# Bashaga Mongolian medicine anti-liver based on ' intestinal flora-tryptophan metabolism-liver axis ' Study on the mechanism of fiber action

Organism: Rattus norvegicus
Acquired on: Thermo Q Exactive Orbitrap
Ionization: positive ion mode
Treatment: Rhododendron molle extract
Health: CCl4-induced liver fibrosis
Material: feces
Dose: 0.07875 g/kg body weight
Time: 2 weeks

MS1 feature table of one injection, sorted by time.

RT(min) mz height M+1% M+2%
10.14 504.3057 2.3e5 - -
10.17 421.3100 1.5e6 - -
10.17 455.3138 1.2e6 40 -
10.17 531.3494 5.2e5 - -
10.17 386.3498 1.7e5 - -
10.21 335.1514 1.7e6 - -
10.21 495.3447 1.7e6 33 -
10.21 446.3260 1.0e6 - -
10.21 663.4800 8.7e5 - -
10.21 471.3463 8.0e5 - -
10.21 259.1904 8.0e5 - -
10.21 337.1468 7.0e5 - -
10.21 132.0347 6.4e5 - -
10.21 354.4092 5.4e5 - -
10.21 632.4569 3.4e5 - -
10.21 372.2437 3.3e5 - -
10.21 413.2661 3.1e5 - -
10.21 591.4612 2.5e5 - -
10.21 316.1829 2.3e5 - -
10.21 409.2714 2.1e5 - -
10.21 200.2534 2.1e5 - -
10.25 441.3367 2.4e6 32 -
10.25 423.2892 1.7e6 - -
10.25 397.3829 1.6e6 32 -
10.25 633.4698 1.5e6 - -
10.25 399.3585 1.4e6 - -
10.25 487.3240 1.3e6 - -
10.25 423.3255 1.3e6 - -
10.25 372.3192 1.2e6 - -
10.25 307.2244 1.0e6 - -
10.25 285.2423 9.9e5 - -
10.25 443.3520 8.3e5 - -
10.25 381.3153 7.4e5 - -
10.25 110.5220 7.0e5 - -
10.25 219.1743 6.8e5 - -
10.25 435.3467 4.9e5 - -
10.25 614.4835 3.6e5 - -
10.25 395.3312 3.5e5 - -
10.25 556.5298 2.9e5 - -
10.25 135.0805 2.8e5 - -
10.25 395.2406 2.8e5 - -
10.25 570.4570 2.7e5 - -
10.25 332.3310 2.6e5 - -
10.25 470.2753 2.4e5 - -
10.25 675.5162 2.2e5 - -
10.28 425.3415 1.6e6 38 -
10.28 442.4618 1.5e6 30 -
10.28 412.2881 1.2e6 - -
10.28 284.9108 7.6e5 - -
10.28 179.1431 6.7e5 - -
10.28 193.1588 4.9e5 - -
10.28 112.5177 4.8e5 - -
10.28 142.9836 4.6e5 - -
10.28 526.4308 3.6e5 - -
10.28 559.3965 3.2e5 - -
10.28 207.1745 3.0e5 - -
10.28 816.6396 2.8e5 - -
10.28 429.2611 2.7e5 - -
10.28 418.2691 2.6e5 - -
10.28 100.0124 2.5e5 - -
10.28 165.1275 2.4e5 - -
10.28 627.4228 2.2e5 - -
10.32 277.2162 2.3e6 18 -
10.32 443.2979 1.6e6 - -
10.32 165.0911 1.2e6 - -
10.32 481.3287 5.1e5 - -
10.32 199.1805 2.5e5 - -
10.35 602.4322 1.5e6 - -
10.35 100.5105 1.5e6 - -
10.35 427.3030 1.3e6 - -
10.35 431.3882 1.1e6 - -
10.35 490.3086 1.1e6 51 -
10.35 129.0548 7.2e5 - -
10.35 352.3209 5.8e5 - -
10.35 182.0179 4.5e5 - -
10.35 387.3101 4.1e5 - -
10.35 203.9712 3.9e5 - -
10.35 482.4050 3.9e5 - -
10.35 374.3032 3.8e5 - -
10.35 892.5230 3.5e5 - -
10.35 162.9070 2.3e5 - -
10.35 139.9925 1.8e5 - -
10.39 443.3145 2.4e6 - -
10.39 399.2716 2.2e6 - -
10.39 385.3464 2.0e6 - -
10.39 441.2997 1.9e6 - -
10.39 367.1888 1.6e6 - -
10.39 553.4078 1.3e6 34 -
10.39 328.3209 1.2e6 - -
10.39 191.1067 1.2e6 - -
10.39 445.1199 1.1e6 - -
10.39 425.3049 1.1e6 - -
10.39 479.2770 1.1e6 - -
10.39 702.2129 1.0e6 72 51
10.39 428.3608 6.9e5 - -
10.39 151.0755 6.0e5 - -
10.39 205.1224 5.9e5 - -
10.39 140.9855 5.4e5 - -
10.39 399.3082 3.8e5 - -
10.39 117.9598 3.6e5 - -
